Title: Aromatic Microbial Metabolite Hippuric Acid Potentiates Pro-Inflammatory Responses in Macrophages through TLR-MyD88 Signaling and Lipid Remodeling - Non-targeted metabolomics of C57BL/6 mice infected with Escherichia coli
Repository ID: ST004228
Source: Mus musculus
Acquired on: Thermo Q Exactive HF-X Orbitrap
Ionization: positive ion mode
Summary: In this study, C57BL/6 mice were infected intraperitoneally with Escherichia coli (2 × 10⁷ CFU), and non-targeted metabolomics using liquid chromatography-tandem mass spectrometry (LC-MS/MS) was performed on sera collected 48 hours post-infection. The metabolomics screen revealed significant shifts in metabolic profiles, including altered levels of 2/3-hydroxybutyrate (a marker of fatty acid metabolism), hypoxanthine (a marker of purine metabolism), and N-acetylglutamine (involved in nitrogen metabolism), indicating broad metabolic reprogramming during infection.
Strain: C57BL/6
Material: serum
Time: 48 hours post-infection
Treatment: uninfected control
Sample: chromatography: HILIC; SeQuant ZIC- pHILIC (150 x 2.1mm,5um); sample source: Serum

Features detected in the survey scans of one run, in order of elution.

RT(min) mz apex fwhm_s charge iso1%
8.29 176.092 4.8e5 40 - -
8.29 299.135 3.2e5 11 - -
8.31 385.004 4.4e5 12 - -
8.36 90.055 3.5e6 10 1 4
8.36 91.054 1.3e6 29 1 8
8.36 380.049 6.2e5 9 - -
8.36 261.121 2.9e5 19 - -
8.38 171.169 2.4e6 6 - -
8.38 53.024 1.1e6 3 - -
8.38 204.123 7.4e5 5 - -
8.38 64.016 6.1e5 21 - -
8.38 212.105 4.0e5 8 - -
8.38 198.092 2.4e5 7 - -
8.38 303.071 2.4e5 16 - -
8.40 391.102 4.0e6 11 1 14
8.40 383.116 3.5e6 12 1 16
8.40 307.027 2.3e6 10 1 7
8.40 219.027 1.6e6 15 1 8
8.40 301.075 1.4e6 14 - -
8.40 390.106 9.2e5 10 - -
8.40 418.194 7.2e5 9 - -
8.40 385.129 6.1e5 9 - -
8.40 306.030 5.8e5 12 - -
8.40 263.074 4.4e5 12 - -
8.40 505.226 4.2e5 10 1 31
8.40 233.114 4.0e5 8 - -
8.40 407.076 3.9e5 12 - -
8.40 50.763 3.5e5 14 - -
8.40 50.763 2.4e5 15 - -
8.42 244.080 3.3e6 11 - -
8.42 63.091 2.9e6 5 - -
8.42 290.135 2.8e6 8 1 12
8.42 59.061 2.8e6 17 - -
8.42 212.090 1.4e6 29 - -
8.42 212.091 1.2e6 9 - -
8.42 125.076 1.2e6 5 - -
8.42 176.972 1.0e6 33 - -
8.42 212.120 3.9e5 6 - -
8.42 198.093 2.9e5 7 - -
8.42 212.077 2.7e5 20 - -
8.42 398.059 2.6e5 10 - -
8.42 333.099 2.4e5 18 - -
8.42 469.080 2.3e5 10 - -
8.44 114.092 5.6e6 39 - -
8.44 135.102 5.4e6 11 - -
8.44 85.029 4.0e6 20 - -
8.44 134.081 3.9e6 10 1 5
8.44 199.101 3.2e6 20 1 16
8.44 203.139 3.2e6 4 - -
8.44 168.123 2.3e6 183 - -
8.44 127.039 1.9e6 26 - -
8.44 97.029 1.8e6 27 - -
8.44 276.075 1.1e6 11 - -
8.44 281.030 8.3e5 10 - -
8.44 282.088 4.4e5 7 - -
8.44 198.103 3.9e5 12 - -
8.46 74.060 3.4e6 4 - -
8.46 597.786 9.6e5 10 2 60
8.46 198.092 3.7e5 11 - -
8.46 156.077 3.0e5 27 - -
8.46 368.136 2.8e5 11 - -
8.46 212.113 2.7e5 24 - -
8.48 148.097 1.9e6 10 - -
8.48 385.150 1.5e6 15 1 14
8.48 304.151 1.2e6 11 1 14
8.48 314.072 6.0e5 7 - -
8.48 283.042 4.9e5 9 - -
8.48 494.135 4.1e5 7 - -
8.48 410.059 3.2e5 9 - -
8.49 203.139 4.8e6 7 1 9
8.49 383.204 1.9e6 10 1 18
8.49 168.077 1.7e6 10 1 11
8.49 212.071 4.0e5 19 - -
8.49 149.129 2.8e5 9 - -
8.51 241.130 5.7e6 9 1 9
8.51 63.091 5.0e6 9 - -
8.51 143.049 4.1e6 4 - -
8.51 120.063 1.1e6 12 - -
8.51 146.082 6.5e5 18 - -
8.51 308.115 3.3e5 10 - -
8.51 301.986 2.3e5 8 - -
8.53 276.192 8.9e5 10 - -
8.53 247.129 6.2e5 11 - -
8.53 523.049 5.2e5 8 - -
8.53 351.159 4.9e5 10 - -
8.53 212.105 3.9e5 7 - -
8.53 358.198 2.5e5 12 - -
8.55 205.119 1.3e6 10 - -
8.55 56.050 1.2e6 12 - -
8.55 495.110 4.0e5 9 - -
8.55 487.182 3.2e5 9 - -
8.55 111.081 2.3e5 7 - -
8.57 300.129 3.4e6 13 1 15
8.57 107.066 3.2e6 11 - -
8.57 84.045 1.0e6 13 - -
8.57 124.073 8.5e5 13 - -
8.57 161.092 5.0e5 15 - -
8.57 518.093 4.2e5 13 - -
8.57 697.102 2.9e5 9 - -
8.57 97.076 2.8e5 10 - -
